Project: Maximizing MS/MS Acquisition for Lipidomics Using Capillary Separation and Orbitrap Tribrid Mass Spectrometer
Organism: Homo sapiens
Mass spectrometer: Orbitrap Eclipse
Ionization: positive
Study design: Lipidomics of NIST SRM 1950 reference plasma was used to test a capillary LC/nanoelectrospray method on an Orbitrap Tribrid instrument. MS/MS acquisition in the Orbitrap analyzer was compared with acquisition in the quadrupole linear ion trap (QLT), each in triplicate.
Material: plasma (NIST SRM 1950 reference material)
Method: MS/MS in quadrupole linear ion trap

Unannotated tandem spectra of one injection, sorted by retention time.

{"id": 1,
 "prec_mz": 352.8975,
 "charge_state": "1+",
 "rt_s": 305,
 "mz": [80.9271,90.9761,99.0771,123.1401,143.0001,144.9800,158.8440,184.1391,202.1011,230.0291,230.9711,246.1290,264.9541,285.0941,306.0920,334.7171,335.2991,345.0561],
 "h": [100,91,37,27,20,22,17,13,25,21,13,23,15,27,15,14,18,13]}

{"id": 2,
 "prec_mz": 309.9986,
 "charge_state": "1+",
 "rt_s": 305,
 "mz": [56.9860,58.9600,59.9260,68.9101,84.0260,100.9980,102.1150,123.1551,143.0281,145.1260,164.0800,169.1640,193.1460,202.1970,251.9740,265.1070,272.2610,292.0980],
 "h": [40,60,16,13,12,100,30,33,18,22,45,11,16,25,12,19,11,30]}

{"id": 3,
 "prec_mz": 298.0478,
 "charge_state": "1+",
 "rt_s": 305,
 "mz": [68.9740,84.0330,91.0190,93.0870,98.9280,123.1221,163.9610,174.9371,216.0360,225.8310,226.2151,227.0780,227.8850,228.1990,229.9400,280.1760,282.0471,284.0600],
 "h": [14,20,71,22,28,22,90,14,31,40,28,100,54,66,25,26,25,20]}

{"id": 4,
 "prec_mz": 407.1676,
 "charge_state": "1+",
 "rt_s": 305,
 "mz": [90.9821,102.0920,102.8960,123.1180,146.1350,184.0380,184.8311,202.0511,256.7131,270.8410,285.1471,288.8640,309.0961,335.2910,338.9470,356.8110,357.1590,407.1650],
 "h": [4,20,5,5,10,4,3,4,5,11,3,4,4,4,4,13,18,100]}

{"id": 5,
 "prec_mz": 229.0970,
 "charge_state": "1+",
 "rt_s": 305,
 "mz": [54.9801,56.9291,68.9950,83.0511,88.0140,95.1040,100.1340,104.9850,108.0940,109.0520,111.0710,114.0560,115.0530,142.0980,150.9480,200.9720],
 "h": [7,3,13,3,7,3,100,3,8,3,2,11,10,2,3,3]}

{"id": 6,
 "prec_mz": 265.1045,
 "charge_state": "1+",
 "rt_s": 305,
 "mz": [56.8961,61.9720,81.0100,85.0300,99.0370,102.1220,123.0390,135.0420,144.9980,149.0320,158.9660,193.1031,204.8900,209.0820,215.0900,222.1430,223.1131,223.9840],
 "h": [27,14,40,22,30,100,47,17,66,13,26,12,19,15,19,16,13,31]}

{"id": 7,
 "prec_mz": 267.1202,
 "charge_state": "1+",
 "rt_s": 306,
 "mz": [56.9730,70.9891,81.0310,82.9890,84.9311,90.9530,95.1060,97.1050,98.9650,102.9541,109.0880,121.0110,123.0861,137.1080,224.9341,225.9880,244.0370,249.0071],
 "h": [29,13,11,13,100,15,11,11,16,15,14,11,16,12,11,38,89,19]}

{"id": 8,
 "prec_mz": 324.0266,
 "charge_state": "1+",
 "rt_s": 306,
 "mz": [57.0651,58.9131,66.9430,81.1161,87.0110,100.9830,102.1110,123.1230,145.0731,163.9870,182.8040,200.9121,202.0330,214.0631,234.9510,261.0510,300.8100,305.8680],
 "h": [9,16,7,26,9,16,7,11,15,100,22,8,40,10,7,7,8,8]}

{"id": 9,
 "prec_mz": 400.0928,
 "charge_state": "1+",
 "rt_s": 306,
 "mz": [71.0640,72.0040,80.9660,84.8970,101.0641,129.0630,130.0250,164.1161,199.0320,212.9990,215.0590,221.2050,240.9450,259.0050,276.9401,321.7520,332.1590,343.0720],
 "h": [7,5,9,5,13,11,5,10,12,7,29,6,12,100,8,7,8,6]}

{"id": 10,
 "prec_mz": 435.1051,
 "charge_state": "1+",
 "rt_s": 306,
 "mz": [98.9921,102.0900,123.1080,124.0751,145.0590,163.9330,184.0650,202.0520,220.8420,234.1520,285.2361,299.0840,311.9730,334.7280,335.2120,366.7271,384.6620,385.3900],
 "h": [52,73,56,15,13,48,19,100,14,18,27,13,15,46,60,14,16,15]}

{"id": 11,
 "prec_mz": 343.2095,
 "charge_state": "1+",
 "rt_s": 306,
 "mz": [73.0240,91.0640,99.0831,102.0940,123.1060,144.0621,145.0361,163.9371,191.8111,201.9490,203.0791,220.0201,221.0580,237.1211,244.0400,302.2080,325.8600,327.0570],
 "h": [6,16,6,17,23,21,6,24,6,25,100,66,65,7,10,9,7,10]}

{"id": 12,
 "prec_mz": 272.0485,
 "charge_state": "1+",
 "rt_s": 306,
 "mz": [56.9830,57.9400,68.9390,81.0480,83.9790,99.0530,102.0600,123.0770,128.1510,142.0640,143.0590,164.0500,202.0431,203.1300,212.9581,215.1050,243.7720,254.2201],
 "h": [12,40,7,12,4,7,13,26,4,4,6,100,9,5,5,4,8,7]}

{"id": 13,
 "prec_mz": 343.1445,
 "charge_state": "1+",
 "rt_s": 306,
 "mz": [56.9960,73.0560,83.9700,91.0110,93.0220,102.0050,105.0470,123.1120,143.1031,145.0030,163.0011,184.1321,202.0941,214.9281,216.0840,220.1030,274.8960,326.9210],
 "h": [4,9,4,9,3,10,7,12,8,7,12,3,56,6,5,100,8,5]}

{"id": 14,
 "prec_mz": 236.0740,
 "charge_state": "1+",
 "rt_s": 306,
 "mz": [56.9451,57.9800,58.8990,84.9260,86.0730,95.0130,101.1121,102.1360,107.0540,123.0380,124.0950,140.9340,157.0241,158.9310,179.0011,180.0641,204.1550,219.0820],
 "h": [73,32,10,16,10,47,10,19,9,10,12,71,15,9,27,60,12,100]}

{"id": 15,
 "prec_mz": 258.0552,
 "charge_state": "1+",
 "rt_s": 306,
 "mz": [56.9360,57.9430,80.9631,101.1390,123.0520,125.0631,158.0161,174.1190,176.1411,183.9800,185.9870,201.8771,202.2590,211.9750,213.9250,230.0970,240.0250,248.0201],
 "h": [9,99,8,9,38,9,26,9,6,6,9,12,14,30,8,100,5,6]}

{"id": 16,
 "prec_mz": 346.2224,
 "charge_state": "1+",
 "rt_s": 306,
 "mz": [71.0860,90.9541,101.9581,103.0060,107.9900,123.1120,124.1500,143.0531,145.0831,184.1561,206.1301,206.9350,210.9231,221.9620,223.9790,246.1720,247.0540,291.1230],
 "h": [9,9,69,34,9,15,12,17,8,8,17,7,9,9,100,16,28,17]}

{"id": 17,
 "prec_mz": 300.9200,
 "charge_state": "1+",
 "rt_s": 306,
 "mz": [81.0210,85.0540,87.0970,99.1350,102.0830,103.0171,124.0321,143.0550,158.9760,170.9160,202.0420,216.0950,217.1420,227.1391,232.8780,242.0400,272.7820,283.0190],
 "h": [45,26,23,26,99,24,43,46,35,45,61,100,38,25,61,75,29,39]}

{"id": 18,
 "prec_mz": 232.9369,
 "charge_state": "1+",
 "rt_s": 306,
 "mz": [56.9241,58.9990,69.0230,84.9870,95.0040,96.8590,104.9120,107.1140,135.0200,144.9810,149.1071,158.9060,177.1160,188.9791,195.0061,204.8410,205.1980,214.9840],
 "h": [56,35,27,49,38,45,36,28,39,32,30,53,43,30,38,82,31,100]}

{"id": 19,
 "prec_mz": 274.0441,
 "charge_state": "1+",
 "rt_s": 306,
 "mz": [71.0640,80.9900,85.0090,90.9590,98.9871,102.1360,132.9450,134.0950,141.1071,151.0571,160.9870,164.0090,173.9821,201.1630,202.0600,220.0150,230.1140,256.0141],
 "h": [5,5,6,6,6,9,9,6,5,6,8,34,15,5,100,59,6,6]}

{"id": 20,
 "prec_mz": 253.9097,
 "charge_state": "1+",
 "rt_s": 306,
 "mz": [56.9040,87.0170,90.9170,94.9420,98.8880,99.9171,112.0131,123.0581,145.1060,170.0621,179.1850,196.9901,197.9760,219.1811,220.1420,226.0040,230.9401,236.0181],
 "h": [49,41,62,30,26,25,31,31,37,21,25,33,25,27,21,68,100,61]}

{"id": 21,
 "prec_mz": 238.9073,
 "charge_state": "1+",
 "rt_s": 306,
 "mz": [56.9261,58.9990,72.9951,80.8850,89.0130,91.0270,105.0240,121.1581,123.0291,133.0650,162.9670,165.0741,170.9870,179.1090,196.8551,198.1060,221.0470,221.9500],
 "h": [5,5,45,4,23,64,17,5,10,5,4,4,6,5,8,4,100,5]}

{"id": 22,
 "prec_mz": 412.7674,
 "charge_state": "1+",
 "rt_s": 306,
 "mz": [57.9420,70.9930,80.9970,85.1110,90.9631,202.0450,203.1041,212.0711,216.9361,242.9230,276.9400,283.0260,286.8400,306.9131,343.0450,362.7110,363.0890,394.8711],
 "h": [27,22,40,28,38,100,22,42,20,19,21,23,28,22,20,19,46,18]}

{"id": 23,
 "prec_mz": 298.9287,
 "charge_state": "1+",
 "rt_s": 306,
 "mz": [56.9430,82.9050,90.9660,95.0640,99.0110,123.1421,168.9280,185.0630,213.1980,229.2000,230.9100,239.1040,243.1821,253.1340,270.9110,280.9840,282.9490,284.9480],
 "h": [20,17,23,12,10,16,14,13,13,11,87,11,10,12,26,100,36,9]}

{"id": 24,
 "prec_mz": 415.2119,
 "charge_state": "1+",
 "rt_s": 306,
 "mz": [73.0490,74.9811,80.9470,90.9880,109.0380,119.0881,142.1141,142.9140,158.8820,220.0940,224.0620,274.1340,279.0100,289.0820,331.7581,344.9211,347.1250,397.2490],
 "h": [25,5,4,34,4,100,5,17,7,10,4,4,9,4,4,94,4,11]}

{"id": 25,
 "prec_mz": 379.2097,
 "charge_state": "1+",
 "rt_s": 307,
 "mz": [81.0911,90.9780,107.0800,113.0400,123.0310,143.0270,159.0840,202.0081,216.2640,231.9950,237.9601,243.0791,250.0320,260.1561,272.1131,293.1070,310.9660,361.2921],
 "h": [16,12,23,13,37,66,22,22,46,25,13,12,100,42,14,13,55,12]}

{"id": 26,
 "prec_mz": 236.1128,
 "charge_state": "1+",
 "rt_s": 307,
 "mz": [56.9681,58.9930,90.9390,92.9710,95.0361,107.1161,109.1130,111.0930,121.1490,123.1420,131.0880,135.1720,137.0820,161.0320,163.0480,177.2000,180.9990,190.9681],
 "h": [60,77,100,32,35,24,30,22,33,37,27,21,46,29,23,23,30,30]}

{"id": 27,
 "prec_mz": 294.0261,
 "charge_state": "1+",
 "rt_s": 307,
 "mz": [57.0540,72.9990,81.0150,84.0570,91.0411,102.0220,123.0741,143.0470,158.8651,202.1150,216.1010,224.9971,226.9971],
 "h": [2,22,5,2,36,6,9,4,4,6,4,100,18]}

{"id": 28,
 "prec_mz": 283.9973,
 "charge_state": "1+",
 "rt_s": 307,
 "mz": [54.9930,55.9680,84.0390,88.0630,89.0940,123.0900,142.0871,143.0950,202.1111,260.9560],
 "h": [11,4,7,42,24,6,86,100,6,3]}

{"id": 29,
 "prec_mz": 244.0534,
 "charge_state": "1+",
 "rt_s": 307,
 "mz": [83.0851,84.0611,84.9230,99.0540,100.0671,102.1240,125.9840,145.0540,163.0660,165.1020,165.9771,173.9111,189.0650,202.1060,204.0730,217.0260,222.0770,227.0380],
 "h": [3,9,4,7,3,5,3,8,3,3,4,3,3,7,100,5,68,4]}

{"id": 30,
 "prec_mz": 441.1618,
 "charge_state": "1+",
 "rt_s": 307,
 "mz": [81.0170,84.0581,99.0950,102.0611,103.0230,123.0691,159.0271,184.1351,202.0811,216.0450,217.0940,234.1030,284.0480,285.1600,291.7510,335.2670,391.7620,392.2790],
 "h": [13,11,12,77,11,45,9,34,39,77,20,10,10,42,14,100,16,24]}
